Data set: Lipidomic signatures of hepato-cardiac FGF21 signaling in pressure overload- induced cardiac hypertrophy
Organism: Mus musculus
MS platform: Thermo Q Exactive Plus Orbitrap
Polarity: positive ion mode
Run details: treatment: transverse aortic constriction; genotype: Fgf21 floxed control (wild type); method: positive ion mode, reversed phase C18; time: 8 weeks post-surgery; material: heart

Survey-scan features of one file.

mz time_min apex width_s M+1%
295.2016 18.94 2.1e6 257 -
320.2334 18.94 1.6e6 109 -
281.1860 18.94 1.6e6 348 -
267.2067 18.94 1.6e6 360 -
269.2223 18.94 1.4e6 373 -
271.1653 18.94 1.4e6 333 -
283.1653 18.94 1.3e6 317 -
251.2118 18.94 1.3e6 368 -
236.1759 18.96 9.4e7 243 14
217.1702 18.96 2.8e7 259 15
256.2020 18.96 2.5e7 306 14
332.3312 18.96 2.3e7 19 25
277.2024 18.96 2.2e7 110 16
179.1181 18.96 1.4e7 355 12
204.1578 18.96 1.3e7 359 -
241.1911 18.96 1.3e7 361 13
193.1338 18.96 1.3e7 293 11
219.1495 18.96 9.7e6 357 -
360.3626 18.96 8.4e6 10 24
207.1494 18.96 8.4e6 360 -
237.1961 18.96 7.3e6 308 -
233.1651 18.96 6.7e6 286 -
230.1502 18.96 6.6e6 10 -
293.2223 18.96 5.5e6 65 -
291.2180 18.96 5.1e6 189 -
308.2332 18.96 4.9e6 229 -
231.1858 18.96 4.9e6 234 -
244.1658 18.96 4.2e6 17 -
306.2177 18.96 4.1e6 238 -
243.1705 18.96 4.0e6 290 -
282.1812 18.96 3.9e6 15 -
201.1600 18.96 3.9e6 353 -
208.1335 18.96 3.5e6 243 -
249.1963 18.96 3.4e6 368 -
215.1393 18.96 3.4e6 360 -
294.2176 18.96 3.3e6 109 -
251.1947 18.96 3.1e6 130 -
284.2444 18.96 3.0e6 12 -
191.1398 18.96 3.0e6 24 -
192.1233 18.96 2.9e6 17 -
260.1759 18.96 2.9e6 15 -
296.1969 18.96 2.8e6 67 -
264.1708 18.96 2.4e6 272 -
218.1543 18.96 2.4e6 10 -
309.2285 18.96 2.1e6 21 -
268.1656 18.96 2.1e6 21 -
304.2999 18.96 2.1e6 10 -
275.2120 18.96 2.1e6 141 -
331.2493 18.96 1.8e6 14 -
227.1392 18.96 1.8e6 317 -
239.1391 18.96 1.7e6 311 -
190.1594 18.96 1.4e6 348 -
290.1864 18.96 1.4e6 252 -
276.1708 18.96 1.4e6 250 -
222.1604 18.99 1.5e8 12 13
177.1389 18.99 9.2e7 19 12
163.1232 18.99 9.1e7 7 11
211.1807 18.99 3.9e7 255 13
197.1651 18.99 3.5e7 17 12
176.1186 18.99 3.2e7 7 22
165.1389 18.99 2.1e7 17 11
242.1864 18.99 1.8e7 17 9
195.1495 18.99 1.8e7 355 11
208.1811 18.99 1.6e7 14 13
238.1551 18.99 1.3e7 21 12
151.1232 18.99 1.3e7 17 10
160.1123 18.99 1.3e7 182 12
161.1076 18.99 1.2e7 113 19
174.1280 18.99 1.2e7 355 13
211.1444 18.99 1.1e7 184 13
284.3312 18.99 1.1e7 7 -
180.1498 18.99 1.0e7 19 -
254.2227 18.99 9.3e6 12 -
290.2228 18.99 7.8e6 14 -
259.1807 18.99 7.3e6 10 -
269.1761 18.99 6.3e6 8 -
190.1343 18.99 6.2e6 12 -
220.1447 18.99 6.0e6 182 -
175.1233 18.99 6.0e6 22 -
190.1230 18.99 5.8e6 40 -
233.1763 18.99 5.7e6 12 -
252.1707 18.99 5.7e6 19 -
307.2605 18.99 5.5e6 10 -
273.2074 18.99 5.5e6 170 -
166.1341 18.99 5.4e6 17 -
290.2339 18.99 5.3e6 329 -
280.2496 18.99 5.3e6 90 -
206.1291 18.99 5.2e6 10 -
280.2020 18.99 5.1e6 17 -
247.1806 18.99 4.7e6 259 -
281.2336 18.99 4.7e6 15 -
287.2230 18.99 4.6e6 14 -
267.1816 18.99 4.6e6 21 -
202.1189 18.99 4.5e6 14 -
229.1549 18.99 4.3e6 263 -
266.1864 18.99 4.3e6 58 -
176.1074 18.99 4.2e6 8 -
263.1868 18.99 4.1e6 44 -
164.1185 18.99 4.1e6 15 -
304.2496 18.99 4.1e6 293 -
284.2122 18.99 4.0e6 8 -
274.2279 18.99 4.0e6 12 -
150.1280 18.99 4.0e6 338 -
259.1918 18.99 3.5e6 8 -
276.2180 18.99 3.4e6 14 -
246.1603 18.99 3.3e6 19 -
167.1545 18.99 3.3e6 21 -
274.1915 18.99 3.2e6 14 -
268.2383 18.99 3.1e6 12 -
301.2387 18.99 3.1e6 309 -
256.1810 18.99 3.1e6 8 -
305.2336 18.99 3.0e6 15 -
314.2227 18.99 2.9e6 14 -
296.2445 18.99 2.9e6 14 -
268.2020 18.99 2.9e6 245 -
216.1346 18.99 2.9e6 10 -
261.1599 18.99 2.8e6 21 -
278.1976 18.99 2.7e6 22 -
201.1389 18.99 2.7e6 8 -
178.1076 18.99 2.6e6 15 -
303.2180 18.99 2.6e6 15 -
183.1132 18.99 2.6e6 30 -
321.2762 18.99 2.6e6 14 -
294.2652 18.99 2.4e6 15 -
277.1913 18.99 2.4e6 116 -
262.2028 18.99 2.4e6 14 -
188.1437 18.99 2.3e6 12 -
247.1443 18.99 2.3e6 17 -
254.1864 18.99 2.3e6 163 -
302.2227 18.99 2.2e6 14 -
278.1864 18.99 2.2e6 129 -
216.1498 18.99 2.1e6 15 -
219.1607 18.99 2.1e6 35 -
304.2384 18.99 2.1e6 14 -
270.1965 18.99 2.0e6 15 -
317.2337 18.99 2.0e6 12 -
361.3075 18.99 1.9e6 8 -
254.1500 18.99 1.8e6 21 -
319.2493 18.99 1.8e6 17 -
282.2176 18.99 1.7e6 15 -
295.2492 18.99 1.7e6 15 -
303.2544 18.99 1.7e6 76 -
320.2810 18.99 1.6e6 186 -
180.1134 18.99 1.6e6 26 -
232.1447 18.99 1.6e6 92 -
273.1963 18.99 1.6e6 10 -
250.1552 18.99 1.6e6 22 -
307.2129 18.99 1.5e6 45 -
198.1240 18.99 1.4e6 14 -
191.1545 19.02 1.6e8 19 13
246.1966 19.02 5.5e7 12 17
276.2072 19.02 4.6e7 14 16
237.1711 19.02 4.2e7 17 12
228.1708 19.02 4.2e7 17 12
194.1655 19.02 4.0e7 17 12
241.2023 19.02 3.2e7 12 12
232.1810 19.02 3.1e7 12 15
277.2387 19.02 2.8e7 10 15
263.2231 19.02 2.5e7 12 15
249.2075 19.02 2.2e7 14 17
260.2123 19.02 2.0e7 14 19
248.2122 19.02 2.0e7 12 15
196.1811 19.02 1.8e7 14 10
264.2183 19.02 1.7e7 14 15
278.2340 19.02 1.6e7 97 16
251.1867 19.02 1.5e7 38 15
250.2026 19.02 1.5e7 14 15
225.2074 19.02 1.4e7 14 -
235.1920 19.02 1.4e7 14 16
206.1654 19.02 1.3e7 17 14
275.2232 19.02 1.2e7 15 17
211.1918 19.02 1.2e7 12 -
245.1651 19.02 1.2e7 8 -
195.1858 19.02 1.1e7 14 13
192.1498 19.02 1.1e7 17 12
255.2179 19.02 1.1e7 14 -
291.2543 19.02 1.1e7 12 -
229.1701 19.02 1.1e7 12 -
186.1240 19.02 1.0e7 23 10
253.1659 19.02 1.0e7 17 11
179.1545 19.02 1.0e7 19 13
223.1918 19.02 1.0e7 14 -
237.2074 19.02 9.8e6 12 -
262.1915 19.02 9.8e6 17 18
193.1702 19.02 9.6e6 15 -
234.1967 19.02 9.1e6 12 -
212.1759 19.02 9.0e6 17 -
167.1181 19.02 8.9e6 295 -
182.1655 19.02 8.8e6 84 -
251.2230 19.02 8.8e6 15 18
262.2279 19.02 8.2e6 12 -
220.1811 19.02 8.2e6 14 -
267.2543 19.02 8.2e6 17 17
213.1599 19.02 8.2e6 19 -
287.2119 19.02 7.8e6 8 -
196.1448 19.02 7.7e6 21 -
221.1763 19.02 7.7e6 24 -
253.2023 19.02 7.4e6 22 12
210.1604 19.02 7.3e6 38 -
278.2228 19.02 7.2e6 15 -
